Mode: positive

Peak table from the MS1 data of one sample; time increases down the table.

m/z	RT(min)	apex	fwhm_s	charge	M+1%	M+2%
140.991	13.98	5.2e1	15	-	-	-
142.989	13.98	2.3e1	6	-	-	-
633.411	13.98	1.9e1	4	-	-	-
144.973	13.98	1.9e1	3	-	-	-
619.438	13.98	1.4e1	4	-	-	-
182.962	13.99	7.0e1	7	-	-	-
620.581	13.99	1.4e1	4	-	-	-
101.010	13.99	1.2e1	4	-	-	-
600.414	13.99	2.1e1	4	-	-	-
113.965	14.01	2.5e1	7	-	-	-
141.956	14.02	3.6e1	4	-	-	-
284.906	14.02	2.4e1	4	-	-	-
101.504	14.02	1.5e1	22	-	-	-
531.369	14.03	1.8e1	5	-	-	-
795.508	14.03	1.3e1	5	-	-	-
223.983	14.05	4.5e1	5	-	-	-
241.885	14.05	3.1e1	6	-	-	-
165.985	14.05	2.1e1	8	-	-	-
616.400	14.05	1.7e1	4	-	-	-
158.957	14.08	1.8e1	5	-	-	-
578.191	14.08	1.5e1	5	-	-	-
143.958	14.09	7.2e1	67	-	-	-
115.962	14.09	3.3e1	15	-	-	-
142.987	14.10	2.7e1	5	-	-	-
101.503	14.10	1.2e1	4	-	-	-
541.184	14.10	3.5e1	5	-	-	-
243.880	14.11	5.3e1	10	-	-	-
140.991	14.11	4.2e1	4	-	-	-
245.875	14.11	2.4e1	14	-	-	-
663.452	14.11	1.6e1	5	-	-	-
452.419	14.11	1.4e1	5	-	-	-
548.521	14.11	1.3e1	6	-	-	-
290.602	14.12	1.4e1	5	-	-	-
141.957	14.13	2.3e1	4	-	-	-
466.432	14.13	1.8e1	5	-	-	-
145.954	14.14	2.9e1	8	-	-	-
480.439	14.14	2.2e1	5	-	-	-
157.079	14.14	2.1e1	8	-	-	-
312.258	14.14	1.9e1	8	-	-	-
355.278	14.14	1.6e1	6	-	-	-
524.499	14.14	1.3e1	3	-	-	-
531.384	14.15	2.3e1	8	-	-	-
140.995	14.16	5.3e1	5	-	-	-
487.351	14.16	2.6e1	6	-	-	-
564.540	14.17	1.7e1	5	-	-	-
112.515	14.18	3.0e1	6	-	-	-
241.881	14.18	2.3e1	6	-	-	-
117.959	14.19	1.4e1	5	-	-	-
270.089	14.20	6.6e1	6	-	-	-
537.176	14.20	3.2e1	15	-	-	-
496.471	14.20	1.6e1	6	-	-	-
751.499	14.20	1.4e1	4	-	-	-
449.244	14.21	1.8e1	6	-	-	-
735.428	14.21	2.8e1	4	-	-	-
113.961	14.21	2.1e1	15	-	-	-
138.971	14.21	1.8e1	9	-	-	-
270.597	14.21	1.6e1	2	-	-	-
711.440	14.22	5.9e1	3	-	-	-
606.586	14.22	1.8e1	4	-	-	-
582.593	14.22	1.4e1	4	-	-	-
580.564	14.23	1.7e1	4	-	-	-
616.545	14.25	1.8e1	3	-	-	-
549.406	14.26	6.4e1	10	-	-	-
596.589	14.26	1.7e1	4	-	-	-
568.569	14.26	1.3e1	5	-	-	-
313.264	14.27	2.2e1	3	-	-	-
480.433	14.27	1.6e1	5	-	-	-
536.171	14.27	1.5e1	3	-	-	-
536.514	14.27	1.4e1	4	-	-	-
384.184	14.27	5.8e1	6	2	33	-
649.392	14.27	1.6e1	9	-	-	-
965.532	14.27	1.4e1	3	-	-	-
534.491	14.27	1.3e1	3	-	-	-
384.190	14.28	3.4e1	8	-	-	-
284.905	14.28	1.9e1	8	-	-	-
655.384	14.28	1.7e1	3	-	-	-
806.377	14.28	1.4e1	5	-	-	-
243.882	14.29	4.3e1	7	-	-	-
186.972	14.29	3.8e1	4	-	-	-
620.587	14.29	2.2e1	6	-	-	-
335.249	14.29	2.2e1	5	-	-	-
570.441	14.29	1.9e1	5	-	-	-
578.545	14.29	1.7e1	7	-	-	-
542.182	14.29	1.5e1	4	-	-	-
573.382	14.30	4.5e1	7	-	-	-
165.987	14.30	2.4e1	8	-	-	-
574.394	14.30	2.0e1	3	-	-	-
101.506	14.30	1.4e1	8	-	-	-
382.241	14.30	1.4e1	4	-	-	-
672.426	14.31	3.8e1	4	-	-	-
581.384	14.31	3.5e1	4	-	-	-
383.254	14.31	3.4e1	5	-	-	-
673.413	14.31	2.3e1	5	-	-	-
480.451	14.31	1.8e1	4	-	-	-
137.965	14.31	1.7e1	6	-	-	-
582.575	14.31	1.6e1	3	-	-	-
615.395	14.32	5.6e1	8	-	-	-
312.257	14.32	2.1e1	4	-	-	-
492.443	14.32	2.0e1	11	-	-	-
270.092	14.33	6.9e1	11	-	-	-
639.108	14.33	2.2e1	2	-	-	-
182.961	14.34	6.0e1	13	-	-	-
140.991	14.34	5.7e1	9	-	-	-
487.354	14.34	2.7e1	8	-	-	-
449.246	14.34	2.1e1	4	-	-	-
290.608	14.34	2.0e1	8	-	-	-
313.904	14.34	1.7e1	5	-	-	-
158.960	14.34	1.7e1	8	-	-	-
290.603	14.35	1.8e1	5	-	-	-
269.088	14.35	1.8e1	5	-	-	-
655.387	14.35	1.4e1	5	-	-	-
644.595	14.35	1.1e1	7	-	-	-
658.617	14.35	1.1e1	6	-	-	-
182.956	14.36	5.5e1	6	-	-	-
145.952	14.36	2.9e1	6	-	-	-
496.465	14.36	1.5e1	5	-	-	-
494.461	14.37	2.3e1	5	-	-	-
142.991	14.37	2.1e1	5	-	-	-
538.526	14.37	1.8e1	5	-	-	-
709.104	14.37	1.1e1	4	-	-	-
518.462	14.38	1.8e1	6	-	-	-
607.175	14.38	1.5e1	5	-	-	-
495.475	14.38	1.3e1	6	-	-	-
540.187	14.38	3.9e1	5	-	-	-
578.190	14.38	3.0e1	5	-	-	-
508.468	14.38	1.7e1	5	-	-	-
687.101	14.38	1.2e1	6	-	-	-
616.553	14.38	1.1e1	4	-	-	-
140.988	14.39	5.2e1	5	-	-	-
100.008	14.40	2.3e1	30	-	-	-
550.527	14.40	2.3e1	7	-	-	-
530.462	14.40	1.4e1	4	-	-	-
483.264	14.41	3.1e1	6	-	-	-
302.972	14.41	1.7e1	5	-	-	-
541.179	14.42	5.8e1	7	-	-	-
512.510	14.42	1.4e1	3	-	-	-
543.186	14.42	1.4e1	3	-	-	-
117.961	14.42	1.2e1	5	-	-	-
506.246	14.43	6.7e1	19	-	-	-
566.560	14.43	2.4e1	4	-	-	-
522.494	14.43	1.9e1	6	-	-	-
641.109	14.43	1.4e1	4	-	-	-
223.981	14.43	4.7e1	8	-	-	-
142.987	14.43	3.1e1	7	-	-	-
165.984	14.43	2.2e1	6	-	-	-
178.990	14.43	1.3e1	5	-	-	-
660.642	14.43	1.1e1	4	-	-	-
115.960	14.44	2.6e1	5	-	-	-
552.536	14.44	2.5e1	3	-	-	-
241.882	14.45	2.0e1	4	-	-	-
355.273	14.45	1.9e1	7	-	-	-
464.412	14.45	1.6e1	7	-	-	-
468.433	14.45	1.6e1	6	-	-	-
590.550	14.45	1.5e1	4	-	-	-
101.008	14.45	1.3e1	9	-	-	-
507.255	14.46	6.3e1	19	-	-	-
243.883	14.46	4.6e1	4	-	-	-
110.015	14.46	2.7e1	14	-	-	-
607.161	14.46	1.9e1	5	-	-	-
223.986	14.47	4.3e1	5	-	-	-
480.442	14.47	2.7e1	6	-	-	-
157.082	14.47	2.2e1	9	-	-	-
532.479	14.47	2.0e1	5	-	-	-
541.185	14.48	5.8e1	10	-	-	-
145.951	14.48	3.6e1	11	-	-	-
496.476	14.48	2.0e1	4	-	-	-
536.519	14.49	1.8e1	6	-	-	-
417.238	14.49	1.2e1	7	-	-	-
314.265	14.49	1.6e1	4	-	-	-
481.452	14.49	1.1e1	6	-	-	-
522.486	14.50	2.1e1	7	-	-	-
440.435	14.50	1.1e1	3	-	-	-
448.240	14.51	6.6e1	5	-	-	-
494.459	14.51	2.4e1	4	-	-	-
508.254	14.51	1.1e1	2	-	-	-
634.611	14.52	2.0e1	6	-	-	-
497.476	14.52	1.3e1	4	-	-	-
313.271	14.53	6.7e1	3	-	-	-
550.513	14.53	2.4e1	4	-	-	-
510.482	14.53	2.0e1	7	-	-	-
608.602	14.54	2.4e1	5	-	-	-
165.986	14.54	2.2e1	3	-	-	-
548.504	14.54	2.2e1	6	-	-	-
115.961	14.54	2.1e1	10	-	-	-
487.350	14.54	1.4e1	7	-	-	-
142.988	14.54	2.3e1	21	-	-	-
527.222	14.55	3.0e1	4	-	-	-
592.555	14.55	2.5e1	10	-	-	-
520.472	14.55	2.1e1	4	-	-	-
454.434	14.55	2.1e1	8	-	-	-
241.879	14.56	2.4e1	3	-	-	-
507.262	14.57	5.8e1	5	-	-	-
101.068	14.57	2.8e1	18	-	-	-
245.878	14.57	2.7e1	6	-	-	-
606.585	14.57	1.9e1	4	-	-	-
490.438	14.57	1.8e1	4	-	-	-
443.322	14.57	1.4e1	6	-	-	-
101.004	14.57	1.2e1	11	-	-	-
243.876	14.58	5.1e1	6	-	-	-
518.457	14.58	2.1e1	8	-	-	-
